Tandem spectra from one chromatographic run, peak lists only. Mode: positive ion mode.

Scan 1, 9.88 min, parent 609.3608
**Abundant (above 50% of base peak)** 609.3636
**Low abundance (below 15%)** 87.0438, 93.0688, 101.0584, 137.1116, 156.0376, 169.0461, 177.1694, 183.0646, 199.0578, 207.1129, 209.0726, 225.0730, 238.9607, 243.1261, 263.9112, 271.1147, 284.0367, 293.1357, 325.2967, 337.9856, 359.1657, 359.8252, 365.1378, 366.2025, 437.2557, 443.1830, 606.3297

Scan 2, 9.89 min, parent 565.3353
**Abundant (above 50% of base peak)** 264.2719, 565.3382
**Less abundant (15-50%)** 282.2795, 546.5250
**Low abundance (below 15%)** 82.0651, 115.0824, 115.9680, 170.0900, 179.1069, 199.0568, 221.1237, 236.2368, 237.2449, 247.2483, 252.2693, 264.2238, 265.2754, 280.2716, 281.3002, 285.2552, 297.1401, 299.3064, 309.3315, 310.3157, 327.3355, 529.5246, 547.4927, 563.3192

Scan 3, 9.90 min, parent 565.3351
**Abundant (above 50% of base peak)** 264.2717, 565.3401
**Low abundance (below 15%)** 81.0700, 95.0877, 111.0834, 112.1191, 125.0938, 154.9803, 161.0979, 177.1175, 184.0643, 201.2047, 221.1936, 252.2681, 265.2698, 282.2787, 283.2823, 299.3052, 310.3167, 311.3093, 315.1422, 327.3391, 338.1073, 516.5205, 519.3234, 546.3550, 546.5265, 547.5303

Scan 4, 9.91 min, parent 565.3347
**Abundant (above 50% of base peak)** 264.2711, 565.3392
**Less abundant (15-50%)** 282.2807, 546.5308
**Low abundance (below 15%)** 109.1026, 111.1170, 123.0423, 123.1183, 124.0892, 140.0762, 143.0026, 156.0613, 170.0554, 237.9254, 249.0813, 252.2730, 265.2728, 281.2904, 299.3040, 309.3399, 310.3060, 380.1809, 433.4979, 453.1978, 519.3199, 528.4647, 528.5159, 547.5330

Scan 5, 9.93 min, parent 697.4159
**Abundant (above 50% of base peak)** 697.4146
**Low abundance (below 15%)** 85.0630, 99.0821, 117.0931, 137.0597, 151.0256, 169.0866, 186.1181, 190.9037, 235.1935, 258.1135, 271.1430, 287.1174, 332.8444, 359.1115, 361.2501, 369.3529, 385.1718, 397.3796, 401.1392, 463.3246, 527.2266, 642.2134, 648.1220, 695.2140, 695.3629, 695.4697, 695.7354

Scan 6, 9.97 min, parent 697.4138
**Abundant (above 50% of base peak)** 697.4155
**Low abundance (below 15%)** 99.0458, 115.0744, 123.0397, 165.0515, 170.9998, 181.0568, 186.1228, 190.9068, 191.9064, 208.9145, 210.9167, 223.0621, 228.0996, 257.1428, 258.1018, 263.0766, 271.1296, 363.1644, 373.2574, 412.3668, 415.2328, 424.1727, 575.3910, 626.3193, 648.7701, 693.4867, 695.2104

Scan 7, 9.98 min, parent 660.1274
**Abundant (above 50% of base peak)** 81.0303, 117.0902, 447.2977
**Less abundant (15-50%)** 91.0563, 99.0826, 209.0830, 215.1471, 244.1716, 331.2147, 371.2390, 380.7443, 389.2548, 392.1221, 409.2615, 438.2879, 438.7860, 448.3085, 467.8080, 496.3308, 505.3308, 525.3473, 554.8701, 563.3777, 583.3917, 603.3922, 621.4166
**Low abundance (below 15%)** 482.5323, 564.3757

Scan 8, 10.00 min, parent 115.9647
**Abundant (above 50% of base peak)** 115.9645
**Less abundant (15-50%)** 97.0673

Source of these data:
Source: Homo sapiens
Instrument: maXis
Study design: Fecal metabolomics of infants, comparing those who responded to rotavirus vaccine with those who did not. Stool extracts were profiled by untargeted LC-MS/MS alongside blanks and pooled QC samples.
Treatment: antibiotic use: <6 months
Extract: 90% ethanol
Material: stool
Cesarean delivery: No
Clinical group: rotavirus vaccine non-responder
Data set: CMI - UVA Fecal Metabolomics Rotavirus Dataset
